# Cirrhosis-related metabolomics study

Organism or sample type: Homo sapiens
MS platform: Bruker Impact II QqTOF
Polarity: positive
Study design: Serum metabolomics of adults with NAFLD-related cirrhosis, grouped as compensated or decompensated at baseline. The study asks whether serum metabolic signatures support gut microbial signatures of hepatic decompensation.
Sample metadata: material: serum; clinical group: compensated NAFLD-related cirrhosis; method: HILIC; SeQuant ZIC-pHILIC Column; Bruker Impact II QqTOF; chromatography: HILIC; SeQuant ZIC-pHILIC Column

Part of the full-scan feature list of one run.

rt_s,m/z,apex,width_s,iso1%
1146,175.029,5.6e2,2,-
1152,157.018,8.0e2,48,-
1153,125.072,5.2e2,3,-
1153,177.008,4.8e2,3,-
1153,315.231,5.7e2,8,-
1154,158.996,5.9e2,6,-
1157,186.995,5.8e2,9,-
1157,217.038,5.3e2,12,-
1159,175.028,6.2e2,19,-
1162,311.200,5.3e2,4,-
1167,116.071,5.7e2,4,-
1169,173.985,1.0e3,13,-
1170,158.998,5.3e2,8,-
1172,73.065,5.2e2,3,-
1173,163.019,3.7e2,4,-
1174,311.201,6.2e2,12,-
1178,186.996,4.2e2,5,-
1179,217.039,4.7e2,4,-
1179,246.206,8.6e2,72,-
1180,315.233,3.8e2,2,-
1181,157.018,9.1e2,29,-
1184,82.026,1.3e3,16,-
1185,125.071,5.7e2,8,-
1186,246.206,7.5e2,8,-
1187,311.200,7.5e2,19,-
1190,158.997,4.4e2,4,-
1191,163.019,4.9e2,5,-
1192,175.029,6.5e2,17,-
1192,125.072,5.7e2,1,-
1195,246.206,7.8e2,3,-
1196,315.231,5.4e2,5,-
1198,217.038,5.1e2,8,-
1199,173.986,7.1e2,11,-
1200,175.029,5.5e2,5,-
1201,217.038,4.2e2,2,-
1203,163.019,5.5e2,1,-
1204,155.975,1.2e3,7,-
1205,158.997,5.2e2,4,-
1205,217.038,5.0e2,5,-
1209,311.199,6.1e2,16,-
1213,158.997,5.0e2,8,-
1219,305.968,5.3e2,3,-
1219,125.072,8.0e2,6,-
1219,217.039,5.2e2,2,-
1220,246.206,8.8e2,61,-
1221,177.008,5.4e2,2,-
1226,217.038,6.0e2,9,-
1228,158.997,5.9e2,5,-
1230,128.071,4.4e2,1,-
1230,173.986,6.7e2,24,-
1233,132.103,6.5e2,12,-
1234,311.200,9.7e2,9,-
1234,305.968,4.6e2,2,-
1236,315.232,5.6e2,20,-
1239,125.071,5.3e2,4,-
1240,116.986,4.8e2,6,-
1243,175.028,8.1e2,50,-
1244,158.997,5.4e2,7,-
1246,315.232,5.9e2,10,-
1246,217.038,5.4e2,3,-
1248,173.986,1.1e3,2,-
1248,125.071,5.4e2,5,-
1249,217.037,5.9e2,2,-
1250,177.007,6.8e2,5,-
1251,158.997,8.1e2,6,-
1252,128.071,7.3e2,3,-
1252,173.986,7.2e2,12,-
1256,163.019,5.9e2,6,-
1257,73.065,4.4e2,5,-
1258,158.997,4.2e2,3,-
1259,175.028,7.7e2,5,-
1260,177.007,4.2e2,3,-
1262,311.201,8.1e2,13,-
1264,246.206,5.9e2,6,-
1264,98.975,1.4e3,12,-
1264,128.071,5.8e2,5,-
1266,217.038,6.4e2,3,-
1266,158.998,5.8e2,3,-
1267,125.072,6.8e2,20,-
1268,163.018,5.9e2,11,-
1268,311.200,8.7e2,25,-
1269,217.038,5.9e2,2,-
1269,329.212,4.5e2,3,-
1270,132.102,5.5e2,6,-
1270,175.028,7.3e2,10,-
1271,158.997,6.9e2,5,-
1271,128.072,5.7e2,6,-
1271,72.081,3.9e2,3,-
1271,73.064,6.4e2,4,-
1276,132.103,5.7e2,6,-
1278,246.205,5.2e2,5,-
1279,116.072,5.3e2,4,-
1279,175.028,6.4e2,4,-
1279,158.997,6.0e2,4,-
1281,172.990,5.1e2,11,-
1282,173.986,7.3e2,17,-
1282,217.039,4.7e2,7,-
1282,73.065,5.2e2,6,-
1283,305.967,5.6e2,14,-
1286,72.081,5.3e2,2,-
1286,217.040,4.6e2,5,-
1287,311.202,8.6e2,5,-
1287,246.207,4.5e2,3,-
1290,73.065,4.8e2,5,-
1290,175.028,6.3e2,5,-
1291,163.019,7.5e2,45,-
1292,116.071,3.7e2,3,-
1292,172.990,5.3e2,3,-
1292,158.997,4.6e2,1,-
1293,311.202,5.9e2,3,-
1293,329.211,3.7e2,3,-
1293,116.986,6.6e2,9,-
1295,175.029,6.6e2,15,-
1296,173.985,6.2e2,9,-
1297,172.990,4.5e2,5,-
1298,128.072,4.3e2,4,-
1298,246.206,5.8e2,7,-
1299,73.065,8.5e2,8,-
1300,116.071,3.7e2,3,-
1300,132.103,7.1e2,5,-
1304,246.205,4.4e2,3,-
1305,128.071,6.1e2,5,-
1305,217.038,5.8e2,15,-
1309,73.065,5.4e2,10,-
1309,305.966,7.8e2,21,-
1310,172.990,4.4e2,3,-
1310,125.071,6.4e2,9,-
1312,128.071,6.9e2,5,-
1313,158.998,6.8e2,6,-
1316,311.200,9.0e2,13,-
1316,140.069,7.5e2,9,-
1316,173.986,6.8e2,24,-
1316,246.207,6.2e2,10,-
1316,305.967,6.0e2,2,-
1317,175.028,7.1e2,17,-
1317,125.072,6.0e2,12,-
1318,128.071,5.5e2,3,-
1319,126.055,5.1e2,3,-
1320,73.065,5.6e2,3,-
1321,128.071,7.2e2,2,-
1323,73.065,5.1e2,3,-
1324,140.069,8.3e2,10,-
1325,158.997,6.5e2,18,-
1325,246.206,5.5e2,2,-
1325,163.019,5.2e2,8,-
1326,305.967,5.8e2,11,-
1327,217.038,6.7e2,16,-
1328,329.211,5.1e2,4,-
1331,177.007,4.2e2,4,-
1331,132.102,4.7e2,10,-
1335,116.987,5.0e2,4,-
1335,163.019,5.7e2,7,-
1336,128.071,6.9e2,19,-
1336,177.008,5.3e2,4,-
1337,217.039,4.5e2,3,-
1338,132.103,4.3e2,6,-
1339,163.019,5.7e2,7,-
1339,126.056,4.6e2,3,-
1341,158.997,5.2e2,2,-
1341,140.070,6.4e2,2,-
1342,73.065,4.5e2,4,-
1345,125.072,9.5e2,12,-
1347,86.096,4.1e2,2,-
1347,175.029,7.9e2,28,-
1348,143.056,4.3e2,2,-
1349,158.997,7.5e2,6,-
1349,73.065,5.3e2,9,-
1350,116.070,5.0e2,2,-
1351,177.008,4.7e2,4,-
1353,173.986,7.2e2,25,-
1356,158.997,4.7e2,5,-
1356,163.019,7.2e2,16,-
1357,311.200,9.5e2,26,-
1357,140.070,4.8e2,8,-
1358,177.008,4.4e2,6,-
1359,116.072,4.1e2,3,-
1360,305.966,6.6e2,36,-
1360,132.103,4.9e2,5,-
1361,128.072,4.6e2,1,-
1362,163.020,7.7e2,7,-
1364,128.071,5.4e2,2,-
1365,311.200,1.1e3,4,-
1365,305.967,7.3e2,8,-
1365,217.039,5.4e2,4,-
1366,177.007,5.6e2,9,-
1366,73.065,4.9e2,5,-
1368,217.037,7.6e2,2,-
1369,132.103,6.2e2,9,-
1371,140.069,5.2e2,12,-
1373,329.209,3.8e2,3,-
1376,125.071,7.8e2,24,-
1376,217.037,4.5e2,2,-
1376,329.212,4.9e2,1,-
1381,116.071,6.7e2,2,-
1382,125.072,4.5e2,5,-
1382,158.997,5.6e2,8,-
1382,126.056,4.2e2,2,-
1382,175.028,7.7e2,6,-
1383,140.069,4.9e2,2,-
1385,102.055,6.9e2,1,-
